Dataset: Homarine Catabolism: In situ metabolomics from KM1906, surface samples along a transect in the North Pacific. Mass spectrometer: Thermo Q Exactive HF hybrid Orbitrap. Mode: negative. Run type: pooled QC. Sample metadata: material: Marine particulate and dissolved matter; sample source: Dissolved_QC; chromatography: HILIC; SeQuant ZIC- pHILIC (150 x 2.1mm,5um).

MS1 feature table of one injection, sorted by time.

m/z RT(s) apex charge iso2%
135.035 632 4.6e4 - -
81.045 633 1.1e5 - -
219.087 633 4.9e4 - -
400.869 633 4.5e4 - -
391.909 634 5.5e4 - -
135.029 635 7.0e4 - -
112.985 635 4.4e4 - -
125.035 635 3.9e4 - -
212.017 636 9.0e4 - -
207.992 636 6.0e4 - -
206.046 636 5.7e4 - -
93.017 637 6.7e4 - -
334.896 637 6.7e4 - -
297.153 637 5.5e4 - -
280.903 637 5.2e4 - -
244.906 637 4.6e4 - -
221.154 637 4.5e4 - -
95.024 638 6.7e4 - -
124.051 638 5.7e4 - -
350.860 638 5.1e4 - -
112.998 638 4.5e4 - -
100.039 638 4.5e4 - -
314.931 638 3.9e4 - -
88.039 639 6.2e4 - -
201.040 639 4.7e4 - -
177.077 639 5.6e4 - -
146.071 639 4.2e4 - -
157.086 640 5.9e4 - -
222.926 640 3.9e4 - -
61.017 641 1.9e5 - -
147.067 641 7.5e4 - -
414.876 641 6.4e4 - -
212.235 641 5.3e4 - -
212.240 641 4.7e4 - -
211.912 642 8.2e4 - -
140.977 642 5.9e4 - -
184.967 642 5.4e4 - -
216.030 642 5.2e4 - -
196.936 642 5.0e4 - -
283.630 642 4.2e4 - -
87.008 643 5.4e4 - -
118.926 643 5.4e4 - -
216.922 644 1.1e5 - -
122.035 644 9.2e4 - -
110.035 644 6.6e4 - -
72.008 644 5.7e4 - -
148.112 644 5.6e4 - -
138.066 644 5.4e4 - -
176.929 645 6.8e4 - -
136.051 646 1.2e5 - -
66.009 646 9.1e4 - -
65.997 646 8.1e4 - -
371.868 646 5.2e4 - -
96.969 647 4.5e4 - -
146.965 647 4.0e4 - -
95.975 648 2.1e5 - -
354.866 648 6.0e4 - -
63.961 648 4.4e4 - -
227.282 649 6.9e4 - -
380.863 650 6.7e4 - -
173.961 650 5.2e4 - -
244.906 650 4.0e4 - -
156.943 651 2.5e5 - -
91.058 651 2.2e5 - -
146.024 651 6.2e4 - -
536.816 651 6.1e4 - -
127.075 651 4.7e4 - -
184.967 651 4.5e4 - -
158.126 651 4.3e4 - -
498.833 651 4.2e4 - -
249.977 652 1.3e5 - -
112.984 652 5.1e4 - -
133.013 652 5.0e4 - -
61.017 653 1.2e5 - -
391.908 653 4.5e4 - -
185.082 653 3.9e4 - -
398.873 653 7.6e4 - -
117.055 653 5.1e4 - -
332.884 653 4.0e4 - -
347.044 654 8.7e4 - -
151.039 654 6.7e4 - -
436.858 655 9.1e4 - -
215.010 655 7.5e4 - -
276.932 655 6.4e4 - -
212.236 655 5.0e4 - -
212.240 655 4.8e4 - -
312.899 656 1.2e5 - -
125.899 656 1.1e5 - -
335.903 656 6.3e4 - -
458.840 656 6.0e4 - -
93.017 656 5.8e4 - -
234.933 657 2.1e5 - -
185.154 657 6.0e4 - -
88.039 657 5.2e4 - -
120.056 658 2.7e5 - -
82.029 658 2.5e5 - -
136.051 658 2.4e5 - -
68.013 658 2.1e5 - -
121.051 658 2.1e5 - -
163.062 658 2.1e5 - -
171.067 658 2.1e5 - -
133.051 658 1.9e5 - -
134.035 658 1.9e5 - -
81.045 658 1.7e5 - -
105.045 658 1.7e5 - -
159.066 658 1.7e5 - -
122.035 658 1.7e5 - -
110.035 658 1.6e5 - -
123.055 658 1.5e5 - -
150.066 658 1.5e5 - -
124.051 658 1.2e5 - -
147.067 658 1.1e5 - -
162.067 658 9.6e4 - -
198.078 658 6.7e4 - -
204.913 659 7.9e4 - -
206.950 659 4.7e4 - -
123.533 659 4.0e4 - -
313.931 660 2.7e5 - -
129.091 660 1.9e5 - -
234.922 660 1.8e5 - -
94.962 660 4.7e4 - -
128.034 660 4.1e4 - -
354.866 660 4.1e4 - -
147.029 661 1.9e5 - -
175.954 661 4.6e4 - -
92.024 662 2.5e5 - -
130.040 662 2.1e5 - -
131.035 662 1.8e5 - -
107.024 662 1.6e5 - -
118.040 662 1.6e5 - -
186.078 662 9.4e4 - -
77.968 664 2.0e5 - -
294.889 664 9.3e4 - -
127.896 664 7.7e4 - -
212.017 665 8.7e4 - -
380.863 665 5.3e4 - -
112.998 665 3.9e4 - -
227.282 667 8.0e4 - -
227.058 667 7.0e4 - -
78.973 667 4.4e4 - -
314.931 668 6.8e4 - -
233.924 670 2.8e5 - -
337.907 670 2.7e5 - -
148.051 670 2.6e5 - -
272.884 670 2.3e5 - -
82.040 670 2.3e5 - -
120.056 670 2.3e5 - -
163.062 670 2.2e5 - -
157.051 670 2.1e5 - -
123.055 670 1.6e5 - -
138.066 670 1.6e5 - -
110.035 670 1.4e5 - -
122.035 670 1.4e5 - -
96.008 670 1.1e5 - -
203.056 670 9.2e4 - -
137.035 670 8.8e4 - -
99.925 670 7.6e4 - -
93.017 670 5.9e4 - -
96.984 671 1.9e5 - -
560.876 671 7.7e4 - -
391.909 671 5.8e4 - -
219.088 671 5.3e4 - -
94.996 671 4.6e4 - -
157.086 671 4.1e4 - -
525.007 671 7.8e4 - -
127.075 671 4.6e4 - -
173.045 672 2.2e5 - -
103.998 672 6.4e4 - -
458.840 673 6.1e4 - -
350.860 673 5.4e4 - -
217.072 674 7.3e4 - -
128.034 674 5.9e4 - -
273.883 674 5.3e4 - -
170.045 675 5.3e4 - -
175.061 676 2.5e5 - -
429.019 676 9.5e4 - -
212.134 676 7.0e4 - -
139.032 676 5.7e4 - -
195.906 677 1.9e5 - -
350.045 677 9.1e4 - -
500.970 677 5.3e4 - -
137.035 677 4.9e4 - -
117.055 677 4.9e4 - -
434.998 677 4.2e4 - -
94.962 677 4.2e4 - -
107.933 678 1.0e5 - -
129.055 679 9.9e4 - -
118.926 679 4.4e4 - -
395.005 680 1.6e5 - -
189.040 680 8.3e4 - -
65.997 680 6.9e4 - -
61.036 680 6.8e4 - -
315.928 680 4.2e4 - -
151.039 681 6.3e4 - -
139.937 681 4.8e4 - -
196.054 682 1.1e5 - -
94.029 682 4.5e4 - -
227.286 684 8.2e4 - -
212.235 684 4.9e4 - -
136.051 685 2.0e5 - -
186.078 685 9.9e4 - -
436.858 685 6.1e4 - -
171.102 685 4.7e4 - -
100.039 686 4.1e4 - -
152.035 686 4.1e4 - -
155.058 687 7.6e4 - -
206.950 687 5.4e4 - -
414.877 687 4.8e4 - -
244.906 688 6.1e4 - -
273.884 688 4.9e4 - -
145.050 689 2.3e5 - -
80.011 689 1.4e5 - -
110.035 689 7.3e4 - -
201.077 689 6.0e4 - -
249.970 689 4.7e4 - -
241.217 689 4.3e4 - -
99.044 690 6.8e4 - -
104.034 691 1.2e5 - -
212.132 691 8.9e4 - -
221.067 691 4.1e4 - -
222.915 692 5.7e4 - -
61.036 692 5.6e4 - -
137.023 693 4.4e4 - -
191.056 694 2.4e5 - -
204.913 694 9.1e4 - -
96.969 694 4.8e4 - -
230.021 695 5.1e4 - -
137.035 695 4.6e4 - -
107.043 695 4.4e4 - -
127.039 695 3.9e4 - -
181.014 696 2.3e5 - -
107.024 696 4.6e4 - -
144.975 697 9.7e4 - -
108.019 698 4.6e4 - -
211.912 699 7.2e4 - -
134.972 700 1.8e5 - -
61.017 701 2.1e5 - -
78.958 701 1.5e5 - -
198.954 701 7.9e4 - -
212.236 701 7.2e4 - -
436.859 701 5.5e4 - -
103.998 701 5.4e4 - -
139.937 702 5.8e4 - -
380.863 703 5.3e4 - -
276.932 703 5.1e4 - -
391.909 703 4.0e4 - -
334.896 704 9.0e4 - -
141.000 705 2.1e5 - -
146.045 705 1.5e5 - -
560.876 705 1.2e5 - -
61.017 705 1.0e5 - -
406.869 705 7.2e4 - -
185.154 705 6.7e4 - -
350.860 705 5.7e4 - -
157.086 705 4.3e4 - -
221.154 705 4.0e4 - -
210.059 706 2.5e5 - -
294.904 706 1.4e5 - -
212.873 706 8.9e4 - -
90.009 706 6.0e4 - -
156.951 706 5.9e4 - -
110.939 706 5.3e4 - -
300.904 707 1.5e5 - -
239.140 707 6.5e4 - -
212.132 708 9.8e4 - -
211.281 708 8.9e4 - -
147.067 708 6.2e4 - -
283.638 708 6.1e4 - -
72.008 708 5.1e4 - -
283.630 708 5.0e4 - -
273.883 709 6.2e4 - -
94.997 709 4.9e4 - -
135.035 710 4.8e4 - -
151.039 710 4.6e4 - -
116.959 710 4.6e4 - -
286.912 710 4.2e4 - -
222.915 711 6.7e4 - -
127.896 711 4.0e4 - -
122.967 712 2.6e5 - -
65.013 712 2.2e5 - -
134.035 712 2.1e5 - -
81.045 712 1.5e5 - -
95.024 712 1.4e5 - -
123.055 712 1.4e5 - -
66.009 712 1.4e5 - -
65.997 712 1.3e5 - -
150.067 712 1.3e5 - -
122.035 712 1.2e5 - -
125.035 712 1.1e5 - -
110.035 712 1.1e5 - -
124.051 712 1.0e5 - -
212.018 712 9.9e4 - -
138.066 712 9.1e4 - -
108.019 712 8.6e4 - -
159.029 712 8.1e4 - -
93.008 712 7.8e4 - -
157.011 712 6.9e4 - -
198.078 712 6.7e4 - -
96.056 712 6.6e4 - -
199.018 712 5.0e4 - -
99.019 712 4.9e4 - -
100.039 712 4.8e4 - -
164.082 712 4.8e4 - -
68.013 713 1.9e5 - -
82.029 713 1.8e5 - -
174.961 713 1.6e5 - -
166.957 713 1.2e5 - -
341.109 713 9.9e4 - -
186.078 713 8.6e4 - -
74.024 713 8.4e4 - -
111.055 713 8.0e4 - -
128.034 713 7.1e4 - -
215.010 713 6.4e4 - -
227.057 713 5.8e4 - -
111.019 713 5.8e4 - -
144.056 713 5.4e4 - -
136.936 714 9.2e4 - -
137.035 714 6.7e4 - -
177.078 714 6.4e4 - -
94.029 714 5.6e4 - -
406.902 714 5.0e4 - -
322.887 715 1.1e5 - -
220.976 716 9.2e4 - -
206.950 716 5.9e4 - -
202.073 717 5.1e4 - -
350.860 717 4.2e4 - -
132.029 718 1.8e5 - -
110.984 718 1.6e5 - -
227.283 718 8.3e4 - -
157.011 719 6.6e4 - -
196.936 719 4.8e4 - -
184.967 719 6.8e4 - -
140.977 719 5.7e4 - -
396.866 719 5.0e4 - -
74.990 719 4.0e4 - -
268.925 720 4.5e4 - -
166.014 721 2.2e5 - -
242.997 721 4.9e4 - -
249.970 721 4.0e4 - -
61.001 722 2.0e5 - -
212.017 722 9.9e4 - -
122.024 722 7.5e4 - -
176.929 722 6.5e4 - -
94.962 722 5.2e4 - -
134.972 723 2.3e5 - -
129.091 723 1.8e5 - -
391.909 723 7.3e4 - -
156.954 724 1.5e5 - -
224.878 724 4.1e4 - -
131.035 725 2.0e5 - -
105.045 725 1.8e5 - -
90.970 725 1.5e5 - -
186.078 725 1.1e5 - -
281.249 725 6.8e4 - -
436.858 725 6.0e4 - -
143.071 725 5.6e4 - -
166.022 725 5.0e4 - -
256.915 726 8.8e4 - -
156.951 726 5.7e4 - -
371.868 726 4.1e4 - -
148.051 727 2.0e5 - -
65.013 727 1.8e5 - -
163.062 727 1.8e5 - -
136.051 727 1.7e5 - -
66.009 727 1.7e5 - -
82.029 727 1.6e5 - -
82.040 727 1.6e5 - -
134.035 727 1.5e5 - -
122.035 727 1.5e5 - -
150.066 727 1.4e5 - -
81.045 727 1.4e5 - -
111.055 727 1.3e5 - -
90.009 727 1.3e5 - -
147.067 727 1.1e5 - -
65.997 727 9.9e4 - -
162.067 727 8.7e4 - -
149.046 727 7.1e4 - -
108.019 727 6.8e4 - -
121.040 727 6.6e4 - -
116.024 727 6.1e4 - -
124.051 727 6.0e4 - -
119.024 727 5.1e4 - -
99.019 727 4.8e4 - -
113.023 727 4.2e4 - -
120.056 728 2.4e5 - -
130.040 728 2.2e5 - -
118.040 728 2.1e5 - -
92.024 728 1.9e5 - -
121.051 728 1.8e5 - -
159.067 728 1.8e5 - -
171.067 728 1.7e5 - -
133.051 728 1.4e5 - -
157.051 728 1.2e5 - -
110.035 728 1.2e5 - -
138.066 728 7.4e4 - -
173.082 728 7.0e4 - -
125.035 728 6.9e4 - -
203.093 728 5.8e4 - -
135.056 728 5.2e4 - -
398.874 729 7.8e4 - -
